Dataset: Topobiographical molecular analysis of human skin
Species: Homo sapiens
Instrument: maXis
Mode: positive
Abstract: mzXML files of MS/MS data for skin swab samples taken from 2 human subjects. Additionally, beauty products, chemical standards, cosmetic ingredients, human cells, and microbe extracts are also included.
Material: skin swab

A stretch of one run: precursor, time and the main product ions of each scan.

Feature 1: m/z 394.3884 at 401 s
# m/z,norm. int.
392.2518,0.05
379.3330,0.06
378.3247,0.19
377.3266,0.77
367.2022,0.08
337.1236,0.05
225.1599,0.05
221.1471,0.09
195.1214,1.00
188.0604,0.05
177.1136,0.13
155.0949,0.10
143.9135,0.04
133.0867,0.20
124.0780,0.05
113.1347,0.07
111.1175,0.05
107.0723,0.05

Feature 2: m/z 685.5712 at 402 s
# m/z,norm. int.
641.4897,0.25
636.8037,0.20
504.3103,0.20
503.3044,0.61
459.2891,0.33
441.2769,0.22
421.3458,0.24
371.2184,0.35
315.2932,0.72
309.1906,0.36
281.8389,0.20
265.1636,0.54
227.2335,0.38
221.1382,0.43
183.2101,0.29
177.1116,1.00
161.1149,0.25
133.0847,0.89

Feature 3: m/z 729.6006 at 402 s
# m/z,norm. int.
725.4969,0.20
663.4685,0.22
547.3329,0.61
451.5525,0.18
397.2477,0.27
337.1074,0.22
331.1919,0.20
315.2871,0.44
309.1908,0.20
271.2632,0.30
265.1636,0.43
223.1540,0.19
221.1410,0.72
183.2112,0.34
178.1152,0.22
177.1107,0.71
139.1487,0.18
133.0869,1.00

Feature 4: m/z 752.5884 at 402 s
# m/z,norm. int.
750.6024,0.24
749.5650,0.86
748.5704,1.00
731.5536,0.22
695.2515,0.19
585.1130,0.19
477.6546,0.21
475.5753,0.22
451.2948,0.23
433.8404,0.22
320.8668,0.18
287.1613,0.22
283.0954,0.19
281.2484,0.18
200.8518,0.18
159.1122,0.19
134.0858,0.18
133.0979,0.18

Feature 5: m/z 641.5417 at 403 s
# m/z,norm. int.
460.2859,0.08
459.2783,0.21
365.1380,0.04
341.1729,0.13
338.1088,0.15
337.1030,0.73
327.1959,0.06
326.1981,0.14
325.1978,1.00
315.2877,0.18
309.1906,0.10
271.2614,0.11
265.1670,0.11
221.1377,0.11
178.1129,0.05
177.1103,0.19
133.0853,0.25
131.0652,0.05

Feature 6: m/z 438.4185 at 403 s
# m/z,norm. int.
423.3586,0.04
422.3563,0.28
421.3510,1.00
397.2292,0.06
358.2013,0.04
340.1984,0.07
315.2894,0.07
271.2584,0.05
241.1522,0.06
240.1522,0.14
239.1489,0.84
221.1395,0.12
199.1231,0.04
183.2113,0.06
177.1120,0.24
151.0959,0.04
133.0856,0.17
113.1342,0.07

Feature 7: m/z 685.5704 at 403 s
# m/z,norm. int.
504.3086,0.18
503.3061,0.75
415.2561,0.18
397.2419,0.17
354.2215,0.17
353.2076,0.16
316.2902,0.20
315.2858,0.50
309.1858,0.30
271.2601,0.35
265.1597,0.16
221.1366,0.54
205.1464,0.15
177.1117,1.00
175.0935,0.27
134.0917,0.21
133.0847,0.56
117.0918,0.24

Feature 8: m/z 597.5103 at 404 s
# m/z,norm. int.
553.4402,0.14
509.4007,0.13
416.2577,0.15
415.2565,0.87
397.2443,0.13
327.2029,0.26
315.2904,0.53
283.1713,0.13
271.2637,0.26
265.1624,0.19
221.1383,0.33
219.1215,0.22
183.2113,0.16
181.2038,0.19
178.1124,0.13
177.1121,1.00
141.1658,0.12
133.0858,0.82

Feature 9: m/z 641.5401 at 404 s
# m/z,norm. int.
461.2819,0.10
460.2868,0.11
459.2778,0.25
421.3582,0.10
365.1399,0.13
338.1064,0.26
337.1025,0.61
326.1974,0.29
325.1975,1.00
315.2881,0.23
265.1645,0.19
239.1452,0.13
227.2376,0.15
221.1415,0.32
205.1379,0.13
183.2085,0.14
177.1106,0.52
133.0855,0.58

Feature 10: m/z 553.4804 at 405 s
# m/z,norm. int.
509.4046,0.06
372.2320,0.23
371.2256,1.00
337.1043,0.08
327.1977,0.16
315.2878,0.14
283.1702,0.08
271.2618,0.15
265.1624,0.10
239.1471,0.09
227.2364,0.16
223.1564,0.06
221.1379,0.28
183.2119,0.18
177.1119,0.39
135.1000,0.07
133.0865,0.81
117.0931,0.12

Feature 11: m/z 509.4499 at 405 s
# m/z,norm. int.
465.3874,0.12
328.2053,0.26
327.2015,1.00
315.2913,0.11
283.1806,0.21
272.2779,0.10
271.2610,0.12
239.1477,0.19
227.2340,0.30
221.1367,0.36
209.1586,0.10
183.2099,0.21
178.1138,0.14
177.1116,0.46
133.0864,0.47
127.1492,0.10
117.0961,0.12
113.1314,0.17

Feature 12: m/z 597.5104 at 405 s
# m/z,norm. int.
594.3953,0.28
588.3674,0.23
509.4110,0.29
422.3423,0.22
416.2578,0.37
415.2542,1.00
371.2223,0.35
316.2952,0.28
315.2916,0.35
271.2601,0.39
265.1624,0.36
255.2323,0.22
227.2383,0.25
221.1388,0.30
183.2123,0.36
177.1131,0.74
133.0862,0.44
117.0939,0.29

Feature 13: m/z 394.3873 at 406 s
# m/z,norm. int.
392.1495,0.02
379.3279,0.05
378.3261,0.14
377.3268,0.55
303.1865,0.02
249.1522,0.02
221.1363,0.02
197.1290,0.03
196.1259,0.11
195.1227,1.00
183.2138,0.03
178.1140,0.03
177.1113,0.10
163.0838,0.02
151.0957,0.04
141.1623,0.03
133.0873,0.14
113.1335,0.03

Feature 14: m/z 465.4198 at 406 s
# m/z,norm. int.
461.9466,0.06
436.0052,0.05
428.2759,0.05
285.1855,0.07
284.1811,0.16
283.1747,1.00
271.2617,0.11
255.2319,0.08
239.1458,0.08
227.2366,0.13
221.1391,0.08
195.1235,0.09
187.0312,0.05
177.1120,0.43
155.1098,0.05
133.0848,0.48
133.0357,0.05
131.0715,0.06

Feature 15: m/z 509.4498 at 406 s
# m/z,norm. int.
449.7925,0.08
421.3500,0.11
328.2024,0.36
327.1999,1.00
316.2961,0.08
315.2954,0.09
309.1921,0.10
305.2377,0.08
283.1709,0.12
239.1497,0.17
227.2354,0.12
222.1418,0.15
221.1370,0.18
183.2081,0.19
177.1117,0.36
134.0906,0.07
133.0857,0.61
131.0706,0.09

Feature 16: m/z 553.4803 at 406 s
# m/z,norm. int.
511.5217,0.08
509.4023,0.10
372.2276,0.21
371.2249,1.00
327.2063,0.13
316.2864,0.11
315.2930,0.12
271.2659,0.22
256.2362,0.08
255.2337,0.37
228.2405,0.12
227.2323,0.10
221.1340,0.14
177.1121,0.25
133.0842,0.43
127.1494,0.20
117.0918,0.10
113.1293,0.12

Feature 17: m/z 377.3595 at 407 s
# m/z,norm. int.
375.2356,0.06
344.1364,0.06
332.0755,0.06
315.2925,0.07
259.1365,0.07
227.2340,0.07
196.1276,0.06
195.1231,1.00
195.0611,0.07
183.2116,0.06
177.1113,0.20
170.0149,0.09
151.0932,0.11
149.0584,0.07
145.1014,0.08
133.0857,0.22
132.9623,0.07
127.1443,0.07

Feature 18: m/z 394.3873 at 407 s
# m/z,norm. int.
379.3328,0.03
378.3293,0.11
377.3260,0.65
271.2602,0.02
221.1401,0.01
199.1283,0.02
197.1283,0.04
196.1258,0.04
195.1229,1.00
184.2302,0.01
183.2137,0.01
177.1110,0.08
151.0973,0.03
134.0900,0.02
133.0863,0.17
113.1332,0.02
111.1191,0.01
89.0612,0.02

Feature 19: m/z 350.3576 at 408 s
# m/z,norm. int.
337.2005,0.06
334.3057,0.18
334.0714,0.05
333.2986,0.36
290.0970,0.05
281.0919,0.05
236.9707,0.06
232.1441,0.07
230.1504,0.05
176.0803,0.05
164.0865,0.05
152.0981,0.15
151.0965,1.00
133.0851,0.23
127.1477,0.11
115.0931,0.06
107.0683,0.05
97.1028,0.06

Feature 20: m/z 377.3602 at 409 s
# m/z,norm. int.
374.3811,0.06
343.2591,0.06
317.2940,0.06
273.2139,0.06
271.2548,0.07
222.1626,0.09
196.1254,0.14
195.1217,1.00
183.2087,0.07
177.1126,0.15
152.1039,0.07
151.0956,0.18
151.0752,0.07
141.1150,0.06
134.0951,0.09
133.0859,0.27
107.0724,0.07
91.0537,0.07

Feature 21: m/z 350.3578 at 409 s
# m/z,norm. int.
334.3058,0.12
333.3002,0.19
271.2672,0.04
263.0497,0.04
251.2027,0.04
228.0873,0.04
184.2114,0.04
183.2097,0.04
183.1199,0.04
152.1015,0.07
151.0958,1.00
136.8304,0.04
134.0905,0.04
133.0858,0.07
128.1552,0.04
127.1474,0.07
113.1298,0.07
111.1178,0.04

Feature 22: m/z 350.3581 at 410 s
# m/z,norm. int.
335.2841,0.05
334.3039,0.11
333.2996,0.44
323.2076,0.05
286.9288,0.06
254.2148,0.05
248.0298,0.05
227.2412,0.06
210.0999,0.07
200.0382,0.05
193.1276,0.06
183.2121,0.11
152.0980,0.16
151.0969,1.00
150.9701,0.06
150.9285,0.06
133.0836,0.20
107.0710,0.10

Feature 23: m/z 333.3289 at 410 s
# m/z,norm. int.
300.2007,0.06
295.0895,0.06
292.9927,0.06
291.9590,0.07
286.0437,0.06
235.0004,0.05
227.0824,0.06
171.1054,0.05
168.8708,0.06
158.9216,0.06
151.0978,0.21
151.0629,0.06
150.0642,0.17
149.1069,0.12
149.0594,1.00
133.0854,0.09
107.0682,0.06
105.0331,0.31

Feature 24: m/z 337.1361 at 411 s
# m/z,norm. int.
335.2541,0.96
322.2539,0.88
303.1016,0.79
298.0755,0.79
290.8118,0.96
287.0603,0.79
273.1679,0.79
246.0703,0.83
244.7776,0.83
243.0480,0.88
215.0368,0.83
207.0533,0.92
133.1045,0.88
131.0662,0.88
106.0372,1.00

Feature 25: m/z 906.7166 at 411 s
# m/z,norm. int.
904.3362,0.12
889.5975,0.23
827.7144,0.11
812.9081,0.11
732.6559,0.11
707.3254,0.11
683.4017,0.14
619.4874,0.12
599.9426,0.11
525.5892,0.11
409.3879,0.11
337.1091,0.12
323.0969,0.13
299.2542,0.11
256.2328,0.28
255.2315,1.00
133.0839,0.11
105.0656,0.12

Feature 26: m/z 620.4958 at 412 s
# m/z,norm. int.
617.5291,0.63
617.4846,0.86
591.3436,0.63
537.3436,1.00
437.8670,0.69
371.8001,0.69
355.2834,0.63
339.2078,0.63
339.1052,0.69
337.1065,0.94
332.9492,0.66
309.1652,0.63
287.1647,0.63
278.1725,0.94
271.1407,0.71
177.1091,0.74
133.0913,0.66
105.0350,0.63

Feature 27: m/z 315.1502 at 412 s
# m/z,norm. int.
313.2536,0.05
271.1538,0.06
255.0842,0.05
233.0780,0.07
227.1663,0.06
196.0788,0.05
195.0694,0.06
150.0640,0.11
149.0594,1.00
123.1142,0.07
105.0655,0.05
105.0335,0.24

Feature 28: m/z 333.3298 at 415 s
# m/z,norm. int.
308.8891,0.06
287.8728,0.06
264.1666,0.06
227.2323,0.06
170.9911,0.05
151.0932,0.17
150.0628,0.19
149.0606,1.00
133.0849,0.05
123.1186,0.06
119.0817,0.06
107.0374,0.05
105.0344,0.18
95.0816,0.05
92.0582,0.05

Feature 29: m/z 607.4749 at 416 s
# m/z,norm. int.
599.4107,0.46
598.9099,0.69
585.6951,0.26
446.2739,0.31
369.1308,0.76
367.1335,0.34
365.1323,0.68
337.1024,0.29
291.2166,0.25
282.2499,0.81
281.2486,1.00
269.2450,0.26
233.1842,0.31
223.1178,0.26
221.1166,0.55
163.0755,0.54
133.0863,0.83
102.0688,0.30

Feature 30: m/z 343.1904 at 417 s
# m/z,norm. int.
336.1823,0.05
324.3607,0.14
317.1769,0.05
300.9866,0.05
290.1644,0.06
246.1513,0.06
241.1113,0.05
240.2291,0.05
233.2300,0.03
189.0460,0.06
173.1322,0.07
164.0795,0.12
163.0751,1.00
162.7975,0.05
107.0476,0.06
106.0367,0.15
105.0324,0.46
